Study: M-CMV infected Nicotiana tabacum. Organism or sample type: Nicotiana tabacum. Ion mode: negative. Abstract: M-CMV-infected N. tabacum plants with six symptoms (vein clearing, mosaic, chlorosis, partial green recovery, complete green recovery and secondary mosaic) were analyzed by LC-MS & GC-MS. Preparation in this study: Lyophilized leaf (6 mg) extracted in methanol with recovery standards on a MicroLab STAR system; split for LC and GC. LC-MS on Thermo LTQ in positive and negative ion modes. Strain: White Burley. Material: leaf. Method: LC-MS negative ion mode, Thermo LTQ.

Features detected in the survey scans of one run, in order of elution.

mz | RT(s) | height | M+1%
326.9 | 37 | 1.8e4 | -
105.1 | 37 | 1.8e4 | -
233.0 | 37 | 1.5e4 | 25
173.0 | 37 | 1.4e4 | -
279.1 | 37 | 1.4e4 | -
170.9 | 37 | 1.4e4 | -
211.0 | 37 | 1.4e4 | -
418.9 | 37 | 1.2e4 | -
83.0 | 37 | 1.1e4 | -
400.9 | 37 | 1.1e4 | -
129.1 | 37 | 1.0e4 | -
227.0 | 37 | 1.0e4 | -
344.9 | 37 | 9.9e3 | 30
383.0 | 37 | 9.5e3 | -
201.1 | 37 | 8.2e3 | -
342.9 | 37 | 7.3e3 | -
269.0 | 37 | 7.3e3 | -
385.0 | 37 | 7.2e3 | -
405.1 | 37 | 6.4e3 | -
310.9 | 37 | 5.9e3 | -
184.0 | 37 | 5.0e3 | -
197.9 | 38 | 2.6e4 | -
254.0 | 38 | 2.3e4 | -
220.0 | 38 | 8.6e3 | -
247.1 | 38 | 7.7e3 | -
109.0 | 38 | 6.6e3 | -
111.1 | 38 | 6.2e3 | -
276.1 | 38 | 6.1e3 | -
125.0 | 38 | 1.5e5 | 3
236.0 | 38 | 1.9e4 | -
138.0 | 38 | 1.1e4 | -
108.0 | 38 | 1.1e4 | -
234.9 | 38 | 8.2e3 | -
292.1 | 38 | 7.9e3 | -
309.9 | 38 | 6.8e3 | -
239.0 | 38 | 6.8e3 | -
238.0 | 38 | 6.7e3 | -
131.0 | 39 | 3.3e4 | -
210.0 | 39 | 1.8e4 | -
236.9 | 39 | 1.2e4 | -
438.8 | 39 | 6.4e3 | -
338.9 | 39 | 6.0e3 | -
337.8 | 39 | 5.6e3 | -
437.8 | 39 | 5.3e3 | -
467.9 | 39 | 5.0e3 | -
162.9 | 39 | 2.5e5 | 5
161.9 | 39 | 1.2e5 | -
263.8 | 39 | 5.1e4 | 13
262.9 | 39 | 3.8e4 | -
261.9 | 39 | 3.4e4 | -
363.7 | 39 | 2.3e4 | -
364.8 | 39 | 2.2e4 | -
362.7 | 39 | 2.0e4 | -
465.8 | 39 | 1.6e4 | 29
464.7 | 39 | 1.3e4 | -
566.6 | 39 | 1.1e4 | -
463.9 | 39 | 9.4e3 | -
502.8 | 39 | 9.3e3 | 47
565.6 | 39 | 9.1e3 | -
501.7 | 39 | 9.1e3 | -
768.6 | 39 | 7.0e3 | 47
401.9 | 39 | 6.2e3 | -
667.7 | 39 | 6.2e3 | 54
568.7 | 39 | 6.1e3 | 36
603.8 | 39 | 6.0e3 | 39
500.7 | 39 | 5.8e3 | -
666.7 | 39 | 5.7e3 | -
741.7 | 39 | 5.0e3 | 54
124.0 | 39 | 2.5e5 | -
260.8 | 39 | 2.6e4 | -
361.8 | 39 | 1.5e4 | -
360.7 | 39 | 1.0e4 | -
704.8 | 39 | 7.4e3 | 38
398.6 | 39 | 5.9e3 | -
505.0 | 39 | 5.5e3 | -
245.0 | 40 | 6.9e3 | -
246.0 | 40 | 6.2e3 | -
249.1 | 40 | 1.4e5 | 10
286.0 | 40 | 2.6e4 | -
145.1 | 40 | 2.5e4 | -
248.2 | 40 | 2.1e4 | -
118.1 | 40 | 1.8e4 | -
268.0 | 40 | 1.6e4 | -
287.0 | 40 | 1.2e4 | -
285.0 | 40 | 8.7e3 | -
322.1 | 40 | 7.8e3 | -
449.0 | 40 | 6.6e3 | 38
318.1 | 40 | 5.6e3 | -
325.0 | 40 | 5.4e3 | -
387.0 | 40 | 5.3e3 | -
324.0 | 40 | 5.0e3 | -
510.9 | 40 | 5.0e3 | -
186.1 | 41 | 5.6e5 | 9
373.1 | 41 | 1.1e5 | 23
191.0 | 41 | 9.8e4 | -
232.1 | 41 | 4.7e4 | 19
184.2 | 41 | 4.2e4 | -
372.2 | 41 | 4.0e4 | -
222.1 | 41 | 3.3e4 | -
411.1 | 41 | 3.0e4 | 21
224.1 | 41 | 2.6e4 | -
167.2 | 41 | 2.2e4 | -
410.2 | 41 | 2.1e4 | -
149.2 | 41 | 2.0e4 | -
332.2 | 41 | 1.6e4 | -
305.1 | 41 | 1.5e4 | -
105.1 | 41 | 1.4e4 | -
231.1 | 41 | 1.4e4 | -
168.2 | 41 | 1.1e4 | -
183.3 | 41 | 8.4e3 | -
381.3 | 41 | 7.9e3 | 42
395.1 | 41 | 7.5e3 | 40
371.1 | 41 | 7.4e3 | -
378.0 | 41 | 7.2e3 | -
370.1 | 41 | 7.2e3 | -
104.1 | 41 | 7.1e3 | -
433.0 | 41 | 6.6e3 | -
221.1 | 41 | 6.5e3 | -
270.0 | 41 | 6.2e3 | -
409.0 | 41 | 6.2e3 | -
148.2 | 41 | 5.9e3 | -
636.0 | 41 | 5.7e3 | -
349.0 | 41 | 5.7e3 | 17
403.0 | 41 | 5.4e3 | -
388.0 | 41 | 5.3e3 | -
185.2 | 41 | 1.5e5 | -
366.0 | 41 | 4.7e4 | 32
133.1 | 41 | 4.0e4 | -
404.0 | 41 | 1.6e4 | -
215.1 | 41 | 1.6e4 | 17
341.2 | 41 | 1.3e4 | 31
119.0 | 41 | 1.2e4 | -
129.0 | 41 | 1.2e4 | -
365.1 | 41 | 9.6e3 | -
166.1 | 41 | 8.4e3 | -
92.1 | 41 | 7.3e3 | -
217.1 | 41 | 6.6e3 | -
157.1 | 41 | 6.3e3 | -
284.1 | 41 | 5.9e3 | -
122.1 | 41 | 5.2e3 | -
179.1 | 42 | 2.7e5 | 7
242.1 | 42 | 5.5e4 | 8
225.0 | 42 | 2.3e4 | -
89.1 | 42 | 2.1e4 | -
359.0 | 42 | 1.3e4 | -
143.1 | 42 | 8.1e3 | -
208.0 | 42 | 8.0e3 | -
151.2 | 42 | 7.0e3 | -
193.0 | 42 | 5.0e3 | -
87.0 | 42 | 2.5e4 | -
278.9 | 42 | 1.3e4 | -
164.1 | 42 | 9.5e3 | -
226.0 | 42 | 7.8e3 | -
121.1 | 42 | 7.2e3 | -
314.9 | 42 | 6.6e3 | -
175.1 | 43 | 1.0e4 | -
364.1 | 43 | 1.7e4 | -
368.1 | 43 | 6.8e3 | -
103.1 | 43 | 6.3e3 | -
91.0 | 43 | 4.1e4 | -
154.2 | 43 | 6.0e3 | -
298.9 | 43 | 5.0e3 | -
160.9 | 44 | 1.0e5 | -
260.8 | 44 | 2.1e4 | 11
137.1 | 44 | 7.1e3 | -
200.9 | 44 | 6.8e3 | -
355.2 | 44 | 6.7e3 | 33
114.1 | 44 | 8.0e3 | -
260.2 | 44 | 7.8e3 | -
259.0 | 44 | 6.6e3 | -
354.2 | 44 | 5.4e3 | -
218.9 | 44 | 5.0e3 | -
415.2 | 45 | 6.4e4 | 19
453.2 | 45 | 1.8e4 | 20
437.2 | 45 | 8.8e3 | 38
298.3 | 45 | 5.1e3 | -
253.1 | 46 | 3.3e4 | 17
160.2 | 46 | 1.9e4 | -
158.1 | 47 | 1.8e4 | -
284.0 | 47 | 6.3e3 | -
188.1 | 48 | 2.0e4 | 16
204.1 | 48 | 5.3e3 | -
422.9 | 49 | 2.2e4 | 19
379.1 | 49 | 7.0e3 | -
422.2 | 49 | 5.3e3 | -
341.1 | 50 | 3.6e5 | 14
683.1 | 50 | 4.9e4 | 27
404.2 | 50 | 2.7e4 | 16
363.1 | 50 | 2.5e4 | 23
387.1 | 50 | 2.1e4 | 28
721.3 | 50 | 1.5e4 | 26
705.3 | 50 | 1.4e4 | 38
743.2 | 50 | 6.8e3 | 52
116.1 | 52 | 9.7e3 | -
174.1 | 53 | 8.9e3 | -
329.1 | 57 | 5.3e3 | 17
222.7 | 61 | 1.2e4 | -
151.1 | 64 | 3.1e5 | 7
209.0 | 64 | 1.8e4 | 22
343.0 | 64 | 1.2e4 | 30
